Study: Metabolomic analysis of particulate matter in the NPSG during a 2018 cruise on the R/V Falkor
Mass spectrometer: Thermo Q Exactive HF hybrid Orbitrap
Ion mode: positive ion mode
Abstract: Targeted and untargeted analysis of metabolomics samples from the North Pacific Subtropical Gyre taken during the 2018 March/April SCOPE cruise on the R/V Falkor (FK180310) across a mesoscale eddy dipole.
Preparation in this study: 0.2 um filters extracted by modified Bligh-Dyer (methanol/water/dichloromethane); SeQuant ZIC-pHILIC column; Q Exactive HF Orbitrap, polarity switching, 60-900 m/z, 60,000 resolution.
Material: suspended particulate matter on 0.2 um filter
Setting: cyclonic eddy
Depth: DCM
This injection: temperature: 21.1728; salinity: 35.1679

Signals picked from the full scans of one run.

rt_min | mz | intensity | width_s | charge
0.04 | 61.029 | 1.3e6 | 5 | -
0.09 | 99.056 | 2.9e6 | 3 | -
0.09 | 71.061 | 1.8e6 | 3 | -
0.09 | 85.077 | 1.4e6 | 3 | -
0.09 | 74.061 | 1.4e6 | 4 | -
0.09 | 81.045 | 1.0e6 | 5 | -
0.09 | 80.050 | 9.3e5 | 14 | 1
0.09 | 60.045 | 6.2e5 | 4 | -
0.09 | 68.050 | 4.9e5 | 3 | -
0.09 | 86.061 | 4.7e5 | 5 | 1
0.09 | 95.061 | 3.7e5 | 4 | -
0.09 | 70.066 | 3.5e5 | 46 | -
0.09 | 231.116 | 3.3e5 | 7 | -
0.11 | 84.056 | 5.9e6 | 3 | -
0.13 | 111.092 | 8.5e6 | 4 | -
0.13 | 115.123 | 5.7e6 | 3 | -
0.13 | 74.097 | 5.0e6 | 3 | -
0.13 | 72.082 | 5.0e6 | 5 | 1
0.13 | 73.077 | 3.6e6 | 4 | -
0.13 | 139.123 | 2.6e6 | 4 | -
0.13 | 87.092 | 2.4e6 | 4 | -
0.13 | 716.831 | 2.1e6 | 4 | -
0.13 | 654.831 | 2.0e6 | 4 | -
0.13 | 88.076 | 1.7e6 | 48 | 1
0.13 | 113.108 | 1.5e6 | 4 | -
0.13 | 676.813 | 1.3e6 | 4 | -
0.13 | 614.812 | 1.3e6 | 4 | -
0.13 | 592.804 | 1.2e6 | 4 | -
0.13 | 658.776 | 1.1e6 | 4 | -
0.13 | 636.794 | 1.1e6 | 4 | -
0.13 | 97.077 | 9.0e5 | 4 | -
0.13 | 698.796 | 8.9e5 | 4 | -
0.13 | 674.840 | 7.2e5 | 4 | -
0.13 | 720.777 | 6.4e5 | 4 | -
0.13 | 643.840 | 6.4e5 | 4 | -
0.13 | 601.848 | 6.3e5 | 4 | -
0.13 | 125.108 | 4.9e5 | 4 | -
0.13 | 98.097 | 4.7e5 | 4 | -
0.13 | 96.081 | 4.0e5 | 17 | -
0.13 | 157.134 | 3.9e5 | 8 | -
0.13 | 103.087 | 3.5e5 | 5 | -
0.13 | 136.087 | 3.3e5 | 8 | -
0.13 | 110.072 | 3.2e5 | 36 | -
0.14 | 128.954 | 1.9e8 | 23 | 1
0.14 | 234.918 | 4.6e7 | 10 | 1
0.14 | 274.911 | 3.5e7 | 7 | -
0.14 | 168.946 | 2.6e7 | 13 | -
0.14 | 62.983 | 1.9e7 | 42 | -
0.14 | 340.883 | 1.8e7 | 5 | -
0.14 | 380.875 | 1.1e7 | 5 | -
0.14 | 318.901 | 8.7e6 | 5 | -
0.14 | 446.847 | 7.3e6 | 5 | -
0.14 | 296.919 | 6.0e6 | 10 | -
0.14 | 144.928 | 5.3e6 | 45 | -
0.14 | 402.883 | 5.2e6 | 5 | -
0.14 | 424.865 | 4.0e6 | 5 | -
0.14 | 486.840 | 3.4e6 | 5 | -
0.14 | 380.901 | 3.3e6 | 8 | -
0.14 | 526.884 | 3.2e6 | 5 | -
0.14 | 552.812 | 3.1e6 | 5 | -
0.14 | 486.865 | 3.0e6 | 5 | -
0.14 | 464.884 | 2.7e6 | 5 | -
0.14 | 570.848 | 2.6e6 | 5 | -
0.14 | 208.939 | 2.4e6 | 13 | -
0.14 | 250.892 | 2.3e6 | 14 | -
0.14 | 632.849 | 2.3e6 | 5 | 1
0.14 | 548.866 | 2.2e6 | 5 | 1
0.14 | 290.884 | 1.9e6 | 13 | -
0.14 | 508.848 | 1.6e6 | 5 | -
0.14 | 212.936 | 1.6e6 | 14 | -
0.14 | 314.903 | 1.5e6 | 5 | -
0.14 | 530.830 | 1.4e6 | 5 | -
0.14 | 592.830 | 1.4e6 | 5 | -
0.14 | 252.929 | 1.3e6 | 13 | -
0.14 | 800.814 | 1.2e6 | 5 | -
0.14 | 610.866 | 1.1e6 | 5 | -
0.14 | 358.919 | 1.1e6 | 10 | -
0.14 | 694.849 | 9.6e5 | 5 | -
0.14 | 184.920 | 8.6e5 | 36 | -
0.14 | 738.813 | 7.8e5 | 5 | -
0.14 | 78.956 | 6.9e5 | 60 | -
0.14 | 292.876 | 6.7e5 | 8 | -
0.14 | 396.849 | 6.2e5 | 8 | -
0.14 | 822.795 | 5.5e5 | 5 | -
0.14 | 276.915 | 5.3e5 | 5 | -
0.14 | 778.831 | 5.2e5 | 5 | -
0.14 | 884.796 | 4.8e5 | 3 | -
0.14 | 112.076 | 4.8e5 | 492 | -
0.14 | 354.896 | 4.7e5 | 5 | -
0.14 | 590.857 | 4.6e5 | 4 | -
0.14 | 334.875 | 4.5e5 | 12 | -
0.14 | 332.869 | 4.1e5 | 3 | -
0.14 | 358.893 | 4.0e5 | 3 | -
0.14 | 276.181 | 3.6e5 | 71 | -
0.14 | 350.218 | 3.6e5 | 75 | -
0.14 | 612.840 | 3.3e5 | 4 | -
0.14 | 352.233 | 3.2e5 | 51 | -
0.19 | 341.104 | 4.1e5 | 44 | -
0.19 | 306.191 | 4.1e5 | 94 | -
0.21 | 122.097 | 5.4e6 | 576 | 1
0.21 | 296.046 | 5.1e6 | 58 | 1
0.21 | 269.035 | 6.7e5 | 58 | -
0.21 | 146.926 | 3.7e5 | 39 | -
0.21 | 364.233 | 3.6e5 | 88 | -
0.21 | 320.207 | 3.2e5 | 423 | -
0.25 | 64.017 | 1.6e6 | 54 | -
0.25 | 94.066 | 3.6e5 | 19 | -
0.44 | 226.937 | 3.2e5 | 73 | -
0.56 | 135.102 | 5.8e5 | 199 | -
0.74 | 186.944 | 5.0e5 | 111 | -
1.43 | 272.970 | 5.5e5 | 379 | -
1.55 | 304.176 | 2.1e6 | 7 | 1
1.55 | 348.202 | 1.2e6 | 8 | 1
1.55 | 309.131 | 3.3e5 | 7 | -
1.61 | 214.090 | 1.6e6 | 22 | 1
1.61 | 118.066 | 6.9e5 | 450 | 1
1.64 | 280.176 | 4.5e5 | 6 | -
1.66 | 113.060 | 1.8e6 | 17 | 1
1.66 | 236.149 | 3.6e5 | 7 | -
1.75 | 198.185 | 1.1e6 | 9 | 1
1.75 | 196.170 | 8.9e5 | 7 | 1
1.80 | 184.170 | 8.0e5 | 20 | 1
1.83 | 226.180 | 4.0e5 | 9 | 1
1.85 | 344.228 | 4.5e5 | 7 | 1
1.88 | 300.202 | 5.0e5 | 6 | -
1.96 | 239.149 | 7.6e5 | 6 | -
1.99 | 100.076 | 1.2e6 | 479 | -
2.00 | 109.102 | 5.2e5 | 440 | -
2.03 | 195.123 | 1.7e6 | 5 | 1
2.03 | 114.092 | 7.0e5 | 25 | 1
2.05 | 138.091 | 6.1e6 | 123 | 1
2.05 | 183.102 | 7.4e5 | 426 | 1
2.05 | 95.086 | 7.2e5 | 467 | -
2.05 | 227.128 | 5.3e5 | 440 | 1
2.05 | 124.076 | 3.7e5 | 160 | -
2.06 | 239.139 | 5.4e5 | 6 | -
2.06 | 202.180 | 4.8e5 | 18 | -
2.11 | 152.071 | 1.5e6 | 27 | 1
2.16 | 151.097 | 8.1e5 | 21 | 1
2.16 | 168.123 | 3.4e5 | 22 | -
2.25 | 124.041 | 3.9e5 | 60 | -
2.32 | 182.118 | 5.3e5 | 31 | 1
2.47 | 123.056 | 3.4e5 | 22 | -
2.96 | 144.982 | 2.6e6 | 180 | -
2.98 | 146.980 | 1.2e6 | 175 | 1
3.10 | 121.040 | 5.0e5 | 19 | -
3.13 | 139.050 | 3.3e5 | 20 | -
3.21 | 171.084 | 2.1e6 | 18 | 1
3.21 | 153.074 | 1.4e6 | 18 | 1
3.27 | 124.040 | 4.9e5 | 17 | -
3.45 | 181.127 | 4.2e5 | 23 | -
3.47 | 87.092 | 3.8e5 | 6 | -
3.58 | 268.104 | 9.1e5 | 18 | 1
3.65 | 111.081 | 1.0e6 | 502 | -
3.78 | 121.102 | 4.9e5 | 478 | -
3.78 | 171.102 | 3.8e5 | 449 | -
3.78 | 141.091 | 3.4e5 | 458 | -
3.79 | 136.062 | 4.1e6 | 16 | 1
3.79 | 388.037 | 4.1e5 | 14 | -
3.84 | 138.056 | 3.3e7 | 16 | 1
3.84 | 338.342 | 1.1e6 | 448 | -
3.84 | 137.059 | 5.0e5 | 16 | -
3.84 | 139.053 | 4.3e5 | 16 | -
3.84 | 153.091 | 4.1e5 | 468 | -
3.85 | 282.279 | 4.2e5 | 367 | 1
4.16 | 181.102 | 4.0e5 | 18 | -
4.17 | 99.045 | 4.3e5 | 477 | -
4.38 | 154.053 | 4.5e5 | 13 | -
4.67 | 87.092 | 1.9e6 | 4 | -
4.78 | 137.046 | 7.9e5 | 19 | 1
4.78 | 112.051 | 7.0e5 | 18 | -
4.98 | 144.102 | 1.5e6 | 19 | 1
5.10 | 132.102 | 2.8e6 | 22 | 1
5.19 | 76.076 | 9.7e6 | 20 | 1
5.19 | 157.097 | 3.6e5 | 22 | -
5.41 | 117.049 | 7.7e6 | 15 | 1
5.41 | 112.051 | 1.5e6 | 16 | 1
5.41 | 97.065 | 1.2e6 | 491 | -
5.41 | 139.030 | 5.2e5 | 16 | -
5.42 | 90.092 | 1.1e6 | 14 | 1
5.44 | 211.133 | 4.0e5 | 468 | -
5.48 | 179.005 | 1.1e6 | 21 | -
5.48 | 182.015 | 1.0e6 | 22 | -
5.48 | 180.008 | 6.5e5 | 21 | -
5.56 | 181.012 | 3.1e7 | 22 | -
5.57 | 318.191 | 3.5e5 | 477 | -
5.59 | 115.076 | 6.0e5 | 447 | -
5.60 | 353.936 | 7.7e5 | 237 | -
5.60 | 139.075 | 5.4e5 | 498 | -
5.60 | 137.096 | 5.2e5 | 492 | -
5.62 | 123.081 | 2.5e6 | 495 | 1
5.62 | 123.100 | 4.3e5 | 257 | -
5.66 | 62.983 | 8.0e5 | 69 | -
5.68 | 334.186 | 4.6e5 | 429 | -
5.68 | 290.160 | 3.6e5 | 357 | -
5.68 | 179.107 | 3.2e5 | 452 | -
5.69 | 119.084 | 5.0e5 | 19 | -
5.69 | 336.202 | 4.8e5 | 450 | -
5.69 | 355.935 | 3.6e5 | 238 | -
5.69 | 204.123 | 3.2e5 | 45 | -
5.69 | 141.066 | 3.2e5 | 17 | -
5.72 | 83.061 | 1.8e6 | 548 | -
5.72 | 92.037 | 1.1e6 | 538 | -
5.74 | 118.087 | 1.4e8 | 19 | 1
5.74 | 124.100 | 2.1e7 | 20 | -
5.74 | 123.097 | 6.0e5 | 18 | -
5.74 | 133.099 | 3.7e5 | 21 | -
5.88 | 278.160 | 3.5e5 | 437 | -
5.89 | 262.165 | 3.3e5 | 479 | -
6.01 | 153.077 | 9.8e5 | 22 | -
6.14 | 169.086 | 1.1e6 | 443 | -
6.15 | 155.107 | 3.2e5 | 469 | -
6.17 | 160.097 | 5.9e5 | 22 | 1
6.31 | 138.055 | 3.5e6 | 21 | 1
6.37 | 109.065 | 5.3e5 | 473 | -
6.54 | 175.108 | 5.1e5 | 22 | -
6.59 | 185.092 | 4.7e5 | 19 | -
6.64 | 170.118 | 4.7e5 | 31 | 1
6.68 | 325.088 | 4.7e5 | 14 | -
6.70 | 152.057 | 1.9e7 | 17 | 1
6.70 | 155.054 | 5.3e6 | 17 | 1
6.70 | 190.013 | 6.7e5 | 21 | -
6.70 | 153.054 | 4.3e5 | 23 | -
6.71 | 174.039 | 5.7e6 | 20 | 1
6.71 | 162.113 | 3.0e6 | 18 | 1
6.71 | 177.036 | 1.6e6 | 20 | 1
6.71 | 168.066 | 5.9e5 | 298 | -
6.84 | 148.097 | 1.9e6 | 17 | 1
6.87 | 173.092 | 1.0e6 | 18 | -
6.87 | 236.149 | 4.0e5 | 20 | -
6.93 | 62.061 | 4.4e6 | 418 | -
6.93 | 121.032 | 3.1e6 | 14 | 1
6.93 | 104.071 | 9.4e5 | 150 | -
6.93 | 180.102 | 6.4e5 | 18 | 1
6.93 | 165.058 | 5.0e5 | 16 | -
6.94 | 160.097 | 1.7e6 | 18 | 1
7.08 | 122.082 | 2.1e6 | 15 | 1
7.08 | 312.041 | 1.0e6 | 314 | 1
7.08 | 171.113 | 8.1e5 | 445 | -
7.08 | 126.137 | 7.5e5 | 17 | -
7.08 | 122.007 | 5.2e5 | 112 | -
7.29 | 155.082 | 7.6e6 | 16 | 1
7.48 | 116.071 | 2.7e6 | 17 | 1
7.49 | 122.109 | 9.1e5 | 15 | -
7.51 | 70.066 | 3.3e5 | 17 | -
7.52 | 77.110 | 3.2e5 | 16 | -
7.54 | 123.115 | 3.7e6 | 15 | -
7.54 | 126.896 | 4.0e5 | 49 | -
7.55 | 225.983 | 6.8e5 | 32 | -
7.57 | 227.981 | 7.4e5 | 32 | -
7.57 | 124.898 | 4.1e5 | 46 | -
7.71 | 144.102 | 1.7e6 | 17 | 1
7.71 | 106.087 | 4.1e5 | 17 | -
7.77 | 97.992 | 5.5e5 | 119 | -
7.78 | 123.041 | 7.9e6 | 122 | 1
7.78 | 124.041 | 9.8e5 | 114 | -
7.80 | 100.025 | 3.3e5 | 93 | -
7.85 | 141.051 | 1.3e6 | 125 | -
7.85 | 82.014 | 4.1e5 | 111 | -
7.86 | 164.067 | 3.7e6 | 129 | 1
7.86 | 143.082 | 1.4e6 | 16 | 1
7.86 | 139.018 | 7.4e5 | 117 | -
7.92 | 132.102 | 1.3e7 | 17 | 1
7.92 | 166.086 | 3.4e5 | 18 | -
7.94 | 61.040 | 9.7e5 | 373 | -
7.94 | 268.015 | 7.0e5 | 368 | -
7.97 | 250.988 | 1.0e7 | 395 | 1
7.97 | 265.004 | 7.4e5 | 398 | -
7.97 | 160.097 | 5.5e5 | 25 | 1
8.21 | 193.090 | 3.5e5 | 10 | -
8.23 | 135.048 | 2.7e7 | 17 | 1
8.23 | 162.113 | 1.6e6 | 22 | 1
8.29 | 146.118 | 1.4e6 | 20 | 1
8.30 | 129.066 | 3.3e6 | 16 | 1
8.41 | 212.095 | 2.8e6 | 96 | -
8.61 | 236.149 | 1.0e6 | 15 | 1
8.83 | 165.133 | 4.3e5 | 20 | -
8.86 | 148.106 | 2.0e6 | 21 | 1
9.00 | 74.097 | 5.0e6 | 8 | 1
9.01 | 176.128 | 6.2e5 | 18 | 1
9.23 | 269.125 | 4.2e5 | 7 | -
9.24 | 104.107 | 1.2e7 | 6 | 1
9.24 | 252.144 | 2.0e6 | 11 | 1
9.24 | 186.160 | 3.3e5 | 7 | -
9.26 | 285.047 | 9.2e5 | 47 | -
9.26 | 389.056 | 3.7e5 | 47 | -
9.27 | 713.067 | 1.2e7 | 51 | -
9.27 | 711.070 | 1.0e7 | 51 | -
9.27 | 715.064 | 9.4e6 | 51 | -
9.27 | 717.061 | 5.3e6 | 51 | 1
9.27 | 709.073 | 4.9e6 | 53 | -
9.27 | 177.044 | 1.4e6 | 53 | -
9.27 | 179.041 | 1.3e6 | 52 | -
9.27 | 554.058 | 1.3e6 | 34 | -
9.27 | 499.057 | 1.2e6 | 36 | -
9.27 | 342.044 | 1.1e6 | 55 | -
9.27 | 707.076 | 1.1e6 | 52 | -
9.27 | 501.054 | 9.5e5 | 41 | -
9.27 | 497.060 | 9.4e5 | 40 | -
9.27 | 607.060 | 4.8e5 | 34 | -
9.27 | 503.051 | 4.5e5 | 41 | -
9.27 | 181.038 | 4.3e5 | 54 | -
9.27 | 660.064 | 3.8e5 | 37 | -
9.27 | 495.063 | 3.6e5 | 40 | -
9.27 | 419.552 | 3.1e5 | 33 | -
9.29 | 338.050 | 3.3e6 | 54 | -
9.29 | 340.047 | 2.6e6 | 55 | -
9.29 | 444.057 | 1.8e6 | 45 | 1
9.29 | 336.053 | 1.6e6 | 55 | -
9.29 | 393.051 | 8.9e5 | 46 | -
9.29 | 391.053 | 8.7e5 | 51 | -
9.29 | 550.063 | 6.2e5 | 34 | -
9.29 | 283.050 | 5.5e5 | 47 | -
9.29 | 450.048 | 4.6e5 | 46 | -
9.29 | 101.108 | 3.7e5 | 6 | -
9.29 | 418.554 | 3.3e5 | 34 | -
9.30 | 287.044 | 5.7e5 | 47 | -
9.30 | 395.048 | 4.7e5 | 46 | -
9.30 | 339.048 | 3.5e5 | 36 | -
9.30 | 873.075 | 3.4e5 | 24 | -
9.32 | 446.054 | 2.1e6 | 46 | 1
9.32 | 714.065 | 1.6e6 | 40 | -
9.32 | 552.061 | 1.4e6 | 33 | -
9.32 | 716.062 | 9.7e5 | 43 | -
9.32 | 556.055 | 4.1e5 | 34 | 1
9.32 | 874.074 | 3.4e5 | 27 | -
9.33 | 712.068 | 1.6e6 | 39 | -
9.33 | 553.059 | 1.3e6 | 34 | -
9.33 | 551.062 | 9.6e5 | 32 | -
9.33 | 179.074 | 7.7e5 | 21 | 1
9.33 | 555.056 | 6.9e5 | 35 | -
9.33 | 721.056 | 6.6e5 | 53 | -
9.33 | 710.072 | 6.4e5 | 35 | -
9.33 | 127.087 | 5.2e5 | 5 | -
9.33 | 605.063 | 4.8e5 | 32 | -
9.33 | 658.067 | 3.6e5 | 42 | -
9.33 | 606.062 | 3.3e5 | 31 | -
9.33 | 164.128 | 3.1e5 | 5 | -
9.35 | 115.087 | 1.1e6 | 4 | 1
9.35 | 103.087 | 8.6e5 | 4 | -
9.35 | 87.092 | 4.8e5 | 4 | -
9.35 | 130.098 | 4.0e5 | 5 | -
9.35 | 73.077 | 3.2e5 | 5 | -
9.38 | 442.060 | 6.4e5 | 45 | -
9.40 | 60.065 | 1.1e6 | 7 | -
9.40 | 95.044 | 4.2e5 | 216 | -
9.40 | 117.114 | 3.2e5 | 4 | -
9.40 | 60.058 | 3.2e5 | 7 | 1
9.46 | 194.010 | 2.5e6 | 59 | -
9.50 | 172.991 | 5.4e5 | 48 | -
9.52 | 196.007 | 2.0e6 | 58 | -
9.52 | 170.994 | 7.1e5 | 40 | -
9.54 | 152.983 | 1.4e6 | 51 | 1
9.57 | 198.011 | 8.1e5 | 45 | -
9.57 | 198.004 | 5.2e5 | 43 | -
9.57 | 132.077 | 4.5e5 | 19 | -
9.57 | 289.930 | 4.0e5 | 20 | 1
9.57 | 158.981 | 3.4e5 | 32 | -
9.61 | 156.984 | 9.5e5 | 39 | -
9.61 | 115.958 | 3.9e5 | 16 | -
9.63 | 258.110 | 1.2e6 | 13 | 1
9.63 | 159.017 | 6.6e5 | 22 | 1
9.63 | 176.092 | 4.1e5 | 14 | -
9.66 | 92.037 | 6.2e5 | 341 | 1
9.67 | 141.007 | 2.3e6 | 18 | 1
9.69 | 182.033 | 4.1e6 | 19 | 1
9.69 | 198.997 | 3.4e5 | 6 | 1
9.71 | 93.074 | 5.5e5 | 13 | -
9.71 | 193.053 | 5.2e5 | 16 | -
9.75 | 82.014 | 1.5e6 | 201 | 1
9.75 | 157.074 | 9.0e5 | 20 | 1
9.75 | 111.069 | 3.4e5 | 17 | -
9.80 | 62.061 | 5.8e6 | 66 | 1
9.81 | 124.044 | 9.5e5 | 202 | -
9.84 | 183.029 | 4.6e5 | 196 | -
9.86 | 123.041 | 2.2e7 | 202 | 1
9.86 | 164.067 | 1.0e7 | 201 | 1
9.86 | 141.051 | 3.6e6 | 203 | 1
9.86 | 181.031 | 1.7e6 | 196 | -
9.86 | 225.021 | 3.4e5 | 197 | -
9.88 | 165.067 | 1.1e6 | 201 | 1
9.88 | 209.048 | 6.1e5 | 17 | 1
9.88 | 152.071 | 6.0e5 | 383 | 1
9.97 | 147.077 | 1.0e6 | 16 | 1
9.98 | 130.050 | 6.1e5 | 16 | -
10.03 | 171.113 | 4.1e5 | 211 | -
10.07 | 372.191 | 8.1e5 | 12 | -
10.07 | 377.146 | 3.9e5 | 12 | -
10.14 | 312.041 | 9.1e5 | 63 | 1
10.14 | 109.065 | 3.8e5 | 518 | 1
10.29 | 104.071 | 7.3e5 | 100 | -
10.30 | 128.954 | 3.2e5 | 5 | -
10.73 | 353.056 | 5.2e5 | 35 | 1
10.88 | 148.061 | 2.1e6 | 16 | 1
10.88 | 130.050 | 5.4e5 | 14 | -
10.90 | 84.045 | 3.5e5 | 17 | -
10.98 | 372.191 | 5.6e5 | 13 | -
11.04 | 166.046 | 6.5e5 | 203 | -
11.04 | 309.041 | 4.2e5 | 119 | -
11.16 | 367.094 | 1.1e6 | 113 | -
